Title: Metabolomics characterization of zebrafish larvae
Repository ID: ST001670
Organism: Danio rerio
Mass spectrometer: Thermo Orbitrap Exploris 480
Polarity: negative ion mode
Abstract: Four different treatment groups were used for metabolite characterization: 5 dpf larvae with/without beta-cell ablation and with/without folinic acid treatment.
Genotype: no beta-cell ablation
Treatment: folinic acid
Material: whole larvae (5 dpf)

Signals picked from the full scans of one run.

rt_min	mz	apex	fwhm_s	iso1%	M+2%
1.08	213.056	7.5e5	2	-	-
1.08	136.892	6.6e5	36	-	-
1.11	283.264	8.7e5	10	19	-
1.11	281.249	7.5e5	10	17	-
1.15	194.906	1.5e6	3	-	-
1.22	185.028	2.7e6	42	8	-
1.23	103.040	3.3e6	87	-	-
1.33	93.009	8.9e5	8	-	-
1.54	85.004	9.1e5	28	-	-
1.70	85.004	6.6e5	6	-	-
1.76	440.070	8.9e5	5	17	-
1.77	197.003	1.9e8	7	7	4
1.77	198.001	1.2e6	7	-	-
1.77	412.039	1.1e6	5	-	-
1.77	416.994	7.3e5	4	-	-
1.80	145.963	2.7e6	66	-	-
1.81	117.046	5.8e6	7	7	-
1.81	196.993	1.0e6	7	-	-
1.81	196.991	1.0e6	8	-	-
1.82	265.148	8.5e6	5	14	5
1.82	293.179	1.0e6	5	-	-
1.82	85.004	8.2e5	11	-	-
1.85	93.009	1.9e6	6	-	-
1.86	311.169	3.7e7	4	18	5
1.86	325.184	3.1e7	4	20	4
1.86	297.153	1.8e7	3	16	3
1.86	248.080	7.2e6	4	25	-
1.86	230.990	5.0e6	4	6	7
1.86	339.200	4.1e6	4	21	-
1.86	330.916	3.3e6	3	17	10
1.86	260.023	2.6e6	4	10	4
1.86	365.038	2.6e6	4	12	9
1.86	212.998	2.1e6	5	6	6
1.86	309.174	1.1e6	5	12	-
1.86	339.164	8.9e5	4	24	-
1.86	497.167	8.8e5	4	25	-
1.86	363.023	7.8e5	4	11	-
1.86	353.200	7.0e5	4	17	-
1.86	283.110	6.9e5	4	-	-
1.87	241.072	1.8e6	6	31	-
